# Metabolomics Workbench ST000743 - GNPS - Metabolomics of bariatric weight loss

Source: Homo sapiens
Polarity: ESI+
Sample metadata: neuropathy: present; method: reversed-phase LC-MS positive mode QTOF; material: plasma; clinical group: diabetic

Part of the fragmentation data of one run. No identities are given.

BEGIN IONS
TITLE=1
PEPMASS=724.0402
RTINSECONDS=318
146.9812 3
500.4818 2
518.4930 2
540.4746 70
541.4768 29
664.4662 100
665.4719 44
721.2173 2
724.0396 19
END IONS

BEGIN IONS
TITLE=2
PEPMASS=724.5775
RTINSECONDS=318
146.9813 2
501.4909 2
540.4774 13
541.4785 62
664.4680 13
665.4722 100
722.2411 2
END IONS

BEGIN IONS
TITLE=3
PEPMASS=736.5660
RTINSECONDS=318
184.0752 22
541.5078 7
558.1544 7
617.1671 4
618.1847 18
665.4662 27
665.5143 2
676.2292 6
677.4611 9
678.5120 100
678.5428 29
678.5875 6
701.5147 21
END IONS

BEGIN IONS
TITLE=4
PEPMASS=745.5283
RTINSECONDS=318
184.0721 24
185.0716 5
219.1736 7
220.1714 2
220.1808 4
412.2919 5
633.3463 12
642.4021 9
642.4290 66
686.4426 29
701.5521 13
709.5431 8
709.5594 2
713.4359 2
713.4925 85
713.5240 4
727.5585 6
745.5374 100
END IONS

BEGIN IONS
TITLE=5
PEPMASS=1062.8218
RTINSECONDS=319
184.0697 11
500.4980 2
664.4713 6
664.5061 3
683.5048 1
698.5142 2
699.5360 8
701.5643 100
702.5474 5
702.5992 1
712.5265 2
723.5435 64
723.6130 2
724.5337 5
724.5610 7
1004.5867 2
1062.8246 95
END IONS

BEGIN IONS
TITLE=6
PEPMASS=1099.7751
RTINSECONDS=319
165.0869 3
540.4698 4
540.4966 2
664.4661 5
664.4852 1
665.4785 2
702.5712 2
723.5439 62
724.5482 10
725.5354 2
1068.7743 2
1069.7920 1
1079.6569 1
1099.7880 100
END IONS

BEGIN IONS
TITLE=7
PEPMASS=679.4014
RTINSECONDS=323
59.0625 29
184.0721 100
185.0756 28
186.0770 15
581.5490 3
619.1863 7
621.3445 19
677.2113 5
END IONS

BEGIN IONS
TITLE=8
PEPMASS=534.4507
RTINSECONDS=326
59.0643 2
88.0786 7
88.1123 57
106.0886 2
144.1149 2
147.0653 2
185.1482 2
199.1682 6
251.0449 2
307.1133 5
369.3434 2
397.0480 4
430.3852 3
439.1179 3
461.2719 3
475.2856 4
516.3921 2
517.3386 21
517.3683 1
517.4655 3
517.5056 2
534.4530 100
END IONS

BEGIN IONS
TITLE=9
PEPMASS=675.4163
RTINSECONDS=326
184.0725 100
615.1903 3
617.1787 9
657.5351 5
675.4239 82
END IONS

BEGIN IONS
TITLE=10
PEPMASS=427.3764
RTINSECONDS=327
57.0729 4
59.0631 2
69.0687 1
71.0874 2
97.1005 2
105.0249 2
121.1017 12
139.1148 18
149.0926 4
157.1158 1
185.1168 56
297.2395 5
315.2557 28
341.1355 8
367.3544 3
383.1865 4
410.3526 6
410.3990 18
427.3818 100
END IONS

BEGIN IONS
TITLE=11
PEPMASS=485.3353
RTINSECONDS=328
59.0628 100
384.3429 10
467.3547 25
END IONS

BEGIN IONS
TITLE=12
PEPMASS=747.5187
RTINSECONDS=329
184.0736 22
301.1405 3
469.3578 3
689.5598 100
747.5129 2
END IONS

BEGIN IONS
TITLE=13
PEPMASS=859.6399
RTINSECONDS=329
59.0635 1
184.0761 3
413.2663 100
469.3514 25
469.3952 2
711.5426 3
712.5359 1
728.5444 1
774.5459 2
774.5804 1
799.4913 15
800.5997 2
801.5536 1
801.5677 3
801.5969 3
842.5015 1
END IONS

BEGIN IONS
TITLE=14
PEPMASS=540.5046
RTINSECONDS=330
59.0630 14
81.0729 3
88.1147 4
180.1070 1
191.1124 3
496.3011 1
505.4671 7
523.4102 3
523.4308 8
523.4554 1
523.5039 1
540.5027 100
END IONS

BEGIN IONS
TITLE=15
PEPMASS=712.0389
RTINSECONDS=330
86.0982 1
146.9808 2
488.4779 3
506.5009 1
507.4861 3
528.4745 72
529.4756 26
652.4642 100
653.4665 41
712.0363 9
END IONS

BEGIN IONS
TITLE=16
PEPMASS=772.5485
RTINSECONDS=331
184.0724 11
652.4527 1
653.4706 3
711.5271 1
712.5418 16
714.5488 1
770.0865 1
772.5469 100
END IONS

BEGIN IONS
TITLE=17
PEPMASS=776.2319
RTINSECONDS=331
184.0727 18
185.0747 5
223.0637 4
266.9996 3
281.0522 7
297.0818 4
341.0139 9
355.0699 21
371.0996 24
389.1053 2
429.0844 11
445.1245 14
503.1050 9
503.1277 2
519.1384 4
571.4617 3
593.4558 32
689.5565 3
717.4479 31
741.1742 6
741.2135 5
776.2302 100
END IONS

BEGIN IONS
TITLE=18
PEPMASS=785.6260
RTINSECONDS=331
184.0723 19
219.1720 2
310.3116 2
709.5616 1
711.5374 1
725.5286 1
726.4855 2
727.5742 100
768.5533 4
END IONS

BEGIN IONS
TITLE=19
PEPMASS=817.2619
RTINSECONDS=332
59.0624 5
179.1084 12
184.0646 5
185.0798 4
219.1725 24
235.1687 3
460.2122 4
470.2280 3
491.3002 8
576.2619 3
688.3676 4
688.3915 11
711.5473 3
730.5258 22
749.5620 3
749.6026 4
752.5017 5
758.5576 6
759.5701 13
800.5074 6
800.5374 9
817.2592 100
END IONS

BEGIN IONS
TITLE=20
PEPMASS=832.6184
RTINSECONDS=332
184.0730 11
575.3123 2
647.4343 1
649.4926 1
687.4998 1
711.5442 1
712.5643 1
728.5022 1
728.5359 1
750.5532 5
772.0867 2
772.5590 1
774.5651 100
END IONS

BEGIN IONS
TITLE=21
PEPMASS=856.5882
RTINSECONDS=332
59.0593 1
71.0610 2
73.0784 1
184.0711 5
448.3506 2
673.5311 2
690.5187 1
710.4661 1
711.4973 2
711.5312 1
712.5594 1
755.5441 5
796.4967 5
796.5558 3
796.5760 1
797.5437 2
798.5592 45
798.6192 1
803.5581 1
838.5961 1
839.6203 1
856.5903 100
END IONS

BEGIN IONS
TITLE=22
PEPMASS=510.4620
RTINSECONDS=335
59.0617 10
120.0305 5
149.0188 1
184.0693 12
241.1294 7
363.3378 6
461.3973 7
469.3393 32
475.4100 5
475.4562 10
492.4458 19
493.4470 7
493.4690 20
510.4633 100
END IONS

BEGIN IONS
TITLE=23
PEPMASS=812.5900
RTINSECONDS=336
184.0722 14
627.5288 3
629.4565 1
752.5185 4
753.5068 1
754.5325 89
782.5563 1
794.5890 1
812.5855 100
END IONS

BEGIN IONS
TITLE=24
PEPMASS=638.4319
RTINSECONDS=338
88.1137 6
223.0527 2
271.2057 2
279.1124 2
335.1778 4
453.1111 4
453.1346 2
509.1844 20
565.2487 16
621.3085 100
638.4274 41
END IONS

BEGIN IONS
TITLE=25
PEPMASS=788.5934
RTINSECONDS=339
184.0731 14
730.5359 100
788.5884 41
END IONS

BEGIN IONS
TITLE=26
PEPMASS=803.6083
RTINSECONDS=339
184.0725 3
203.1418 3
204.1470 2
219.1742 100
220.1777 83
221.1806 22
413.2649 2
619.4762 1
620.4725 7
729.4687 1
730.4724 5
744.4664 9
785.5326 1
786.5311 39
800.9903 2
END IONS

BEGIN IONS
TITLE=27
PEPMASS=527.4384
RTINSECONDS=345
59.0636 14
59.0707 2
303.1165 6
471.3210 5
478.4421 5
527.4379 100
END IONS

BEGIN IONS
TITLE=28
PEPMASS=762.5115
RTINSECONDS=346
184.0720 21
185.0765 3
621.4891 5
703.5751 8
704.5783 100
END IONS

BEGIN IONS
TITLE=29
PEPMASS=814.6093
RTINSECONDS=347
184.0724 11
631.4716 2
755.4625 2
756.5533 100
814.6015 27
END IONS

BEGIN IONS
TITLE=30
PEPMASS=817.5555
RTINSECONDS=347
179.1035 4
184.0720 11
185.0785 7
219.1740 19
235.1670 2
336.1877 2
470.2236 2
519.2747 4
632.3149 3
632.3441 4
688.3821 7
703.5717 2
744.4267 2
744.4753 4
756.5256 2
757.5391 2
758.4717 2
758.5591 13
758.6080 2
759.5648 100
799.5118 2
800.5298 2
END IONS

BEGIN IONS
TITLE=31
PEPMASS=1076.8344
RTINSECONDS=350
542.4909 3
666.4792 12
725.0329 1
725.5528 100
726.5568 4
1076.8386 65
END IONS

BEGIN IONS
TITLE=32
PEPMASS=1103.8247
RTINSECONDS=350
184.0704 4
543.4897 4
666.4820 35
703.5850 33
725.5400 36
725.5698 68
725.6107 2
726.4987 6
726.5474 22
726.5822 17
756.5856 4
778.5021 4
778.5426 8
779.5736 4
802.5437 6
1100.3141 2
1103.8315 100
END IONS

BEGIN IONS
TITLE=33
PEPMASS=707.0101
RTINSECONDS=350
86.0978 2
125.0005 4
184.0729 100
185.0764 39
186.0768 37
187.0803 5
651.5200 2
703.5684 6
704.3323 2
704.5765 5
END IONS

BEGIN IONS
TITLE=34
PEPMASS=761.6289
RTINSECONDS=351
184.0730 22
703.5733 100
761.6246 20
END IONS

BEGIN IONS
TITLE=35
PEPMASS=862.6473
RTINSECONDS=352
252.2679 1
264.2689 21
282.2785 3
490.4991 3
502.4977 12
504.5144 1
520.5083 85
538.5183 17
682.5620 5
700.5663 2
844.6138 100
END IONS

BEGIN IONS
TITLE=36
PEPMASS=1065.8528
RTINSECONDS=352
184.0734 10
520.5248 1
542.4831 2
543.4944 1
666.4830 7
685.5513 2
701.3547 2
703.5754 100
704.5747 6
725.5549 57
726.5713 3
1065.8412 69
END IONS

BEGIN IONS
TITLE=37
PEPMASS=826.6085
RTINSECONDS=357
184.0725 17
768.5536 100
808.5871 1
826.5964 84
END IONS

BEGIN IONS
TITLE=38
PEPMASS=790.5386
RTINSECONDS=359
146.9825 1
184.0731 3
369.3517 21
404.3880 9
585.4997 1
605.5443 1
607.4671 12
649.5102 1
692.4964 1
703.5696 1
731.4609 12
731.6031 1
732.5753 6
751.5731 4
752.5848 3
759.5430 1
769.4872 1
790.5427 100
END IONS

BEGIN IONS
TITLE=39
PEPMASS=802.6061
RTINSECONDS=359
184.0730 12
219.1741 3
220.1764 1
619.4705 12
743.4648 12
744.5541 100
END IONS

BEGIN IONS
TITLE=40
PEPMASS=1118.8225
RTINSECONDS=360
569.5038 8
692.4960 9
693.5052 13
694.4956 6
694.5353 7
725.6012 6
726.5501 7
728.5461 8
729.5821 15
729.6066 8
729.6340 7
730.5950 15
751.5701 71
752.5748 100
753.5407 6
753.5718 36
753.6033 12
754.5602 20
754.5995 10
755.5649 8
755.5976 8
778.5417 12
END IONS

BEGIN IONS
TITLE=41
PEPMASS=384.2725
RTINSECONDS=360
82.0745 2
118.9188 4
162.9477 28
184.0745 2
222.0131 2
222.0261 13
243.1337 1
253.1561 2
262.2579 9
264.2737 1
266.1700 1
288.9345 1
288.9446 2
301.1899 2
302.1398 6
367.3547 4
375.2682 36
375.7686 3
384.2722 100
END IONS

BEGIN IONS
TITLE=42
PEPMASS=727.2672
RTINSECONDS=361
146.9823 3
184.0721 4
522.5215 2
543.4969 4
544.5031 47
586.4740 4
586.5004 7
667.4913 4
668.5001 100
725.2352 2
725.5645 5
END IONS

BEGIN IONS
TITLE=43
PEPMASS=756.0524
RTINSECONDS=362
124.9985 3
184.0731 100
550.5020 5
571.4678 3
572.4730 11
573.4780 4
696.4624 14
697.4647 7
754.1255 3
754.1531 3
754.4871 3
756.0486 29
END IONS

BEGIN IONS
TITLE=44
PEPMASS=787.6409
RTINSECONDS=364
184.0725 26
185.0763 1
668.5101 1
727.5762 10
728.4628 1
729.5882 100
END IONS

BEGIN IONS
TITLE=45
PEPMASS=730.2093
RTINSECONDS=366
86.0968 1
124.9995 3
184.0730 100
185.0757 11
712.5809 3
728.2665 2
END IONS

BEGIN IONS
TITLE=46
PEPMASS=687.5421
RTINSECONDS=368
184.0744 1
223.0539 3
262.2478 6
262.2597 1
264.2719 2
266.9980 3
279.1574 3
306.2803 1
308.2968 6
355.0711 2
355.0870 2
356.0598 6
392.2770 3
442.3438 3
496.4413 4
528.5122 39
546.5220 100
669.5214 3
669.5621 12
687.5474 96
END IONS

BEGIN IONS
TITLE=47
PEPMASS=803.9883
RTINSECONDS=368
125.0010 3
184.0727 84
185.0765 11
599.5109 3
621.4833 15
621.5100 3
732.5760 4
744.5472 2
745.4742 10
745.4967 8
745.5566 2
782.5668 82
783.5724 100
784.5401 4
784.5751 33
784.6107 3
801.0257 3
END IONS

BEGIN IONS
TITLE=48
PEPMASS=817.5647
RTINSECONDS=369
184.0728 20
185.0755 3
550.3300 1
623.5106 1
645.4861 4
717.5825 1
732.5552 1
758.5653 7
758.6005 1
759.5714 100
769.4786 5
804.5552 2
805.5378 2
805.5724 1
806.5665 50
807.5728 2
808.5623 1
END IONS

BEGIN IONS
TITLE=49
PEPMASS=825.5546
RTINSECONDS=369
184.0739 13
185.0735 1
367.2130 3
463.3238 4
463.3474 1
478.3250 8
550.3286 8
550.3411 2
623.5178 5
661.4136 1
697.3974 1
697.4216 1
767.5526 1
767.5800 9
767.6119 3
783.5438 1
806.5751 5
808.5984 1
825.5470 100
END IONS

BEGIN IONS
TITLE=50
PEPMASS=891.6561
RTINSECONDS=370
86.0969 2
184.0751 10
185.0738 2
613.5383 3
614.5487 5
631.5641 2
806.5559 5
806.5939 7
807.5602 1
808.5506 4
808.5751 1
808.6067 4
820.5579 4
831.5410 2
832.5985 8
833.5873 100
888.8054 1
891.6555 68
END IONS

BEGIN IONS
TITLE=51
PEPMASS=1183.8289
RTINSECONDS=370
184.0704 6
621.4724 7
621.5050 5
745.4778 3
745.4948 4
780.5177 5
780.5508 12
780.5724 9
781.5361 7
781.5660 6
782.5465 5
782.5801 24
783.5734 9
804.5526 100
805.5020 2
805.5244 2
805.5540 7
805.5794 2
806.5397 10
832.5866 1
1180.5586 6
1183.8357 67
END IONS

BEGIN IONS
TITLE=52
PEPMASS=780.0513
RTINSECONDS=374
146.9811 2
184.0728 42
185.0753 4
575.5085 5
597.4877 18
721.4830 21
758.5660 77
759.5710 100
760.5783 48
780.0513 1
END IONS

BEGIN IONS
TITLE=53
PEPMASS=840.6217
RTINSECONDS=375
184.0727 10
782.5690 100
840.6191 26
END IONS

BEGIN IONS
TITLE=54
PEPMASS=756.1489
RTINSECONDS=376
86.0995 2
124.9971 2
184.0728 100
185.0771 7
575.5110 6
737.6111 2
753.5584 2
753.6081 8
END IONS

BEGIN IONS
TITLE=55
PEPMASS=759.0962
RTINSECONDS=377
86.0975 4
124.9997 9
166.0624 2
184.0724 100
184.9617 1
185.0747 14
478.3260 1
496.3390 3
502.3292 1
575.4991 1
756.1515 4
757.1495 3
END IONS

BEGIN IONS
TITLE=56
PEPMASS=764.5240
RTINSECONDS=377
579.5361 60
623.5047 100
764.5292 89
END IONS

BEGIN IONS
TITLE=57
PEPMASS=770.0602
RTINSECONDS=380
184.0720 3
327.2876 1
579.5326 16
580.5376 100
581.5403 26
752.5514 8
753.5580 3
758.5656 6
759.5743 6
770.0595 2
END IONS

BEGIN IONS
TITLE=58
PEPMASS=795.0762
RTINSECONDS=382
184.0735 86
185.0763 12
186.0782 7
597.4787 6
598.4847 8
647.4967 13
648.4973 12
721.4473 6
747.4788 7
758.5699 76
759.5714 72
772.5050 6
780.5500 76
781.5505 79
782.5555 19
782.5770 20
783.5696 38
784.5834 100
785.5999 51
786.5970 30
787.5762 10
788.5818 9
END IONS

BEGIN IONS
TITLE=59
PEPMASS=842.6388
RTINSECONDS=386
184.0728 10
784.5852 100
842.6345 24
END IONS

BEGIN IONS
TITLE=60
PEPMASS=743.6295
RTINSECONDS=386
184.0733 91
601.5231 7
602.5225 100
725.6003 4
END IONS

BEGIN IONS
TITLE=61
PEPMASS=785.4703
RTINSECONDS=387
86.0976 4
124.9996 9
184.0725 100
184.9614 4
185.0750 40
496.3398 3
497.3437 3
602.5231 3
783.0850 19
END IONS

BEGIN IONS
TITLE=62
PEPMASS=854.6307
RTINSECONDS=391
184.0732 11
767.5830 8
796.5852 100
854.6386 33
END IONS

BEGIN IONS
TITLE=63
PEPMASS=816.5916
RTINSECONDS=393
184.0723 15
758.5659 21
816.5898 100
END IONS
